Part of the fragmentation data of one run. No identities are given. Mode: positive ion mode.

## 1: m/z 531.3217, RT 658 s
<masses>245.1303 419.1811 463.3258 475.2350 475.8992 513.3539</masses>
<heights>17 8 5 100 4 21</heights>

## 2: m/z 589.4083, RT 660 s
<masses>144.9720 177.0009 251.0582 570.5488 571.4750</masses>
<heights>16 100 11 9 23</heights>

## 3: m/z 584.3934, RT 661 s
<masses>191.0908 379.1386 380.1896 393.2375 411.1884 417.3039 435.3954 443.2675 461.3186 479.2893 481.3410 482.3315 499.1841 500.3102 515.4011 516.3582 523.4526 548.4824 549.4019 565.4368 566.5491 567.3839</masses>
<heights>5 11 7 30 37 8 11 11 38 18 7 9 95 5 11 19 7 7 13 27 71 100</heights>

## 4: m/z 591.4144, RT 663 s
<masses>145.0282 177.0542 178.0576 179.0599 591.4208</masses>
<heights>7 100 54 11 12</heights>

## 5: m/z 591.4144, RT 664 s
<masses>176.9586 177.9665 533.3394 572.4570 573.4369 574.3896</masses>
<heights>13 6 100 7 22 5</heights>

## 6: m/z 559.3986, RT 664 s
<masses>146.9858 221.0556 395.3587 491.3239 503.3679 540.4944 541.4584</masses>
<heights>100 10 8 6 4 7 28</heights>

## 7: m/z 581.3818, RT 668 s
<masses>95.0849 135.1164 203.1787 231.1739 275.1273 289.1428 291.1582 305.1376 309.1323 343.1899 355.1900 359.1849 371.1856 373.2003 377.1944 389.1945 439.2462 457.2584 495.3090 513.3203 563.3691 581.3858</masses>
<heights>30 33 30 33 33 37 100 38 29 30 37 47 35 75 39 83 39 43 35 46 37 82</heights>

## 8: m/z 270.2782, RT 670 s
<masses>160.0484 161.0911 172.1973 174.1325 191.1176 193.0752 199.0292 200.1187 210.0060 210.9490 212.1388 213.2372 214.1301 215.1159 228.2805 234.1714 238.2232 240.0778 242.0637 252.2026 253.1749 258.9449</masses>
<heights>6 16 20 9 6 6 5 21 15 22 9 6 62 30 14 15 7 6 14 100 20 10</heights>

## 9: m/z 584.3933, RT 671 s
<masses>393.2804 411.2415 433.3983 435.3388 461.3449 479.3170 498.4431 499.3287 549.3477 566.5740 567.3975</masses>
<heights>10 26 9 5 10 13 8 100 4 14 42</heights>

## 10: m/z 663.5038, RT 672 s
<masses>217.0634 330.1805 447.3609 448.3712 546.4994 547.4604 564.4253 565.4366 608.3915 645.5877 646.5289</masses>
<heights>5 4 4 6 7 14 23 100 11 5 18</heights>

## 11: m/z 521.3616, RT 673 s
<masses>329.1705 385.2145 397.2286 453.2722 503.4239</masses>
<heights>12 15 10 100 16</heights>

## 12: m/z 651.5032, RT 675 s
<masses>231.1372 344.2758 421.3627 520.4703 534.4614 538.4390 552.4524 583.3672 623.4899 633.5336</masses>
<heights>19 15 13 10 14 81 100 5 6 15</heights>

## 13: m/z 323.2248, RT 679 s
<masses>125.1164 207.1203 221.1108 239.3035 249.2937 263.2738 267.1128 277.3042 281.1981 287.2688 295.2003 305.3115 314.1286</masses>
<heights>5 4 7 7 6 6 7 8 5 11 5 100 4</heights>

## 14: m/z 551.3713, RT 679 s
<masses>95.0850 97.1007 133.0857 134.0890 135.1163 275.1272 277.1431 293.1379 339.1952 343.1893 347.1823 357.2050 359.1848 397.2368 409.2349 415.2466 427.2465 465.2997 483.3098 495.3090 533.3604 551.3639</masses>
<heights>11 11 44 11 13 14 13 81 11 13 12 18 20 14 12 32 30 23 54 17 27 100</heights>

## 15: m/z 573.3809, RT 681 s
<masses>177.0070 369.1600 504.3418 505.3406 515.4015 517.4235 527.5210 536.4641 537.4287 554.5464 555.4828 556.3857</masses>
<heights>7 16 11 11 7 6 6 4 11 56 100 8</heights>

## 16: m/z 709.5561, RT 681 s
<masses>565.4066 585.4095 589.5439 607.4430 633.4913 641.3853 651.4338 653.4849 663.4488 664.5620 665.5603 673.5797 677.5550 690.6153 691.5607 692.5042</masses>
<heights>10 5 4 4 6 11 57 5 4 7 5 11 6 23 100 7</heights>

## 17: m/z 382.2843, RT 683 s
<masses>323.2032 354.3401 364.3439</masses>
<heights>100 22 12</heights>

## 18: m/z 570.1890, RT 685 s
<masses>371.1700 372.2112 373.0995 521.1020 551.4886 552.4711</masses>
<heights>9 5 22 100 5 13</heights>

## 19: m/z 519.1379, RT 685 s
<masses>147.0654 149.0445 221.0839 223.0626 281.0504 299.0608 326.9648 341.0161 344.9755 407.0817 415.0353 463.1434</masses>
<heights>27 32 14 5 100 37 20 12 14 7 20 18</heights>

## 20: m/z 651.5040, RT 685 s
<masses>231.1383 344.2373 421.3728 520.3972 534.4820 538.4335 551.8626 552.4911 583.4152 623.4775 633.5435</masses>
<heights>14 12 9 13 7 100 5 45 4 6 15</heights>

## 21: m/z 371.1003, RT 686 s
<masses>149.0447 266.9986 281.0504 285.0090 325.3282 339.0375 355.0693</masses>
<heights>5 100 12 81 5 4 91</heights>

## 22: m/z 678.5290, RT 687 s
<masses>245.0868 246.1920 344.3343 358.2416 359.2507 434.4011 448.3701 547.4871 561.5197 564.5273 565.4459 578.5002 579.4682 610.4938 620.5768 642.6131 643.5541 646.5735 650.5343 659.5599 660.5456 661.5572</masses>
<heights>16 11 6 11 9 6 7 21 11 29 96 14 65 7 18 12 6 6 6 14 100 43</heights>

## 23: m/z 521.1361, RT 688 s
<masses>147.0650 149.0446 171.1382 172.1412 207.0653 227.2007 228.2034 263.1273 281.0502 282.0502 283.0476 299.0584 300.0600 301.0612 328.9632 329.1739 346.9708 385.2330 397.2340 417.0330 453.3035 519.1281</masses>
<heights>12 16 23 17 8 29 29 33 30 12 37 7 6 14 12 100 8 15 11 12 11 9</heights>

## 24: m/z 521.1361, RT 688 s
<masses>227.1562 280.9840 281.9975 283.0130 301.0514 329.2112 385.1559 397.2429 453.3296 502.5703 503.4033 505.0130</masses>
<heights>6 18 9 31 5 5 6 5 49 5 17 100</heights>

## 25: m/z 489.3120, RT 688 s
<masses>377.1869 433.2493 489.3121</masses>
<heights>7 100 79</heights>

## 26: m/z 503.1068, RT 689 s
<masses>147.0654 149.0446 221.0840 239.0944 281.0504 299.0611 326.9651 341.0171 344.9756 359.0276 415.0358</masses>
<heights>52 66 26 5 100 37 38 26 21 10 42</heights>

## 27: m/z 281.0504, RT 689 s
<masses>179.2136 180.1960 185.1342 225.0426 245.2420 246.2825 262.3043 263.1778 264.2617</masses>
<heights>6 4 4 28 22 9 5 100 27</heights>

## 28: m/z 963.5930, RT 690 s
<masses>283.1555 311.1712 424.2991 451.4329 469.4354 495.3436 513.3257 614.5188 632.4529 760.9563 761.5966 779.5276 816.5660 874.6071 892.0469 892.6653 893.3158 935.6629 945.7296</masses>
<heights>8 16 18 12 7 7 100 29 20 4 34 30 4 32 14 97 4 52 42</heights>

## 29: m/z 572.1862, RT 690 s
<masses>136.1014 188.7900 213.1856 260.9699 265.2526 282.2803 283.0488 300.2861 326.2805 406.2974 460.2426 480.5059 554.4380</masses>
<heights>57 52 61 66 73 65 73 58 62 68 64 53 100</heights>

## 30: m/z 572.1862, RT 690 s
<masses>373.0351 374.0353 375.0812 516.4045 522.2886 523.1188 553.5111 554.4940</masses>
<heights>17 8 15 4 12 100 19 68</heights>

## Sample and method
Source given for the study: soil microbial community
Acquired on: LTQ Orbitrap Velos Pro
Study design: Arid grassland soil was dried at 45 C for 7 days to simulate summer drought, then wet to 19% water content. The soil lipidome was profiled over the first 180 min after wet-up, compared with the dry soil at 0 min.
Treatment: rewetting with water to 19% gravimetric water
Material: arid grassland soil
Time: 10 min after wet-up
Method: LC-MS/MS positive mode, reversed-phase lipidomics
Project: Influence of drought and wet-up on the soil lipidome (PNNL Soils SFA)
